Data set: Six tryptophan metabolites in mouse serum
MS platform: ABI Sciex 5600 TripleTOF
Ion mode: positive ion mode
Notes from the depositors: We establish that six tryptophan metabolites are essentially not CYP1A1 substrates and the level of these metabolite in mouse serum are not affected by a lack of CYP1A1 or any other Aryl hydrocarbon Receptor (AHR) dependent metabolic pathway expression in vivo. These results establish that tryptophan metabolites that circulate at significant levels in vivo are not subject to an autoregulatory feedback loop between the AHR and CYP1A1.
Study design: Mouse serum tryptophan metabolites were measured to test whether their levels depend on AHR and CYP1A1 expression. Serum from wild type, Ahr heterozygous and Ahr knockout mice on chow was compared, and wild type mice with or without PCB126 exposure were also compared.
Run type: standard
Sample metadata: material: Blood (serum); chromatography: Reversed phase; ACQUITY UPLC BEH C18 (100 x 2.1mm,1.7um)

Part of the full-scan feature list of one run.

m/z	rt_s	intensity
274.275	725	5.3e4
526.294	725	2.4e3
290.269	729	5.8e3
272.258	734	1.7e3
309.131	737	1.6e4
353.157	739	4.1e3
245.079	739	1.9e3
348.202	739	1.6e3
397.184	741	6.5e3
441.210	741	4.1e3
392.229	741	2.0e3
436.255	744	2.6e3
485.235	744	1.8e3
480.280	744	1.7e3
223.064	746	1.9e3
409.163	748	6.5e3
437.195	767	2.3e4
415.212	767	1.7e4
302.306	767	1.0e4
241.141	772	2.6e3
350.255	775	3.1e3
848.540	779	2.6e3
500.277	779	2.5e3
796.533	779	2.0e3
778.053	779	1.8e3
542.324	782	2.4e3
769.561	782	1.8e3
838.512	784	1.8e3
780.078	784	1.7e3
862.507	784	1.6e3
756.146	784	1.6e3
774.561	784	1.6e3
759.574	786	5.3e5
415.212	786	6.2e4
437.194	786	4.1e4
398.762	786	4.3e3
792.561	786	4.1e3
453.170	786	2.9e3
865.525	786	2.2e3
390.774	789	2.1e3
811.593	789	2.0e3
814.564	789	1.6e3
496.340	791	7.4e3
195.102	791	3.1e3
781.055	791	1.7e3
757.157	791	1.7e3
167.070	791	1.6e3
391.279	794	2.2e3
412.272	794	1.7e3
819.591	796	2.9e3
816.582	796	2.8e3
798.533	796	2.3e3
690.429	796	1.7e3
722.509	798	2.2e3
408.748	798	2.1e3
780.553	801	6.0e4
747.573	801	3.5e3
828.553	801	2.9e3
497.344	801	2.6e3
757.150	801	1.8e3
570.356	801	1.6e3
758.571	803	5.1e5
760.577	803	6.1e4
568.341	803	5.8e3
876.522	803	3.1e3
548.274	803	2.3e3
518.323	803	2.2e3
650.437	803	1.7e3
526.294	806	1.7e4
793.566	806	3.7e3
523.358	806	2.9e3
528.308	806	2.4e3
546.355	806	1.9e3
788.543	806	1.8e3
520.340	808	1.2e4
522.356	808	4.8e3
848.556	808	4.4e3
544.340	808	4.3e3
799.034	808	2.1e3
793.058	808	1.9e3
502.294	810	6.0e3
478.295	810	3.7e3
407.749	810	2.8e3
337.168	810	2.8e3
768.561	810	2.5e3
764.524	810	2.5e3
420.249	810	2.0e3
784.645	810	1.9e3
875.583	810	1.7e3
430.889	813	5.9e3
789.545	813	2.4e3
797.536	813	2.1e3
786.527	813	1.8e3
742.541	813	1.7e3
798.558	815	3.7e3
848.537	815	3.4e3
824.576	815	3.2e3
771.574	815	3.2e3
775.564	815	2.6e3
870.539	815	2.1e3
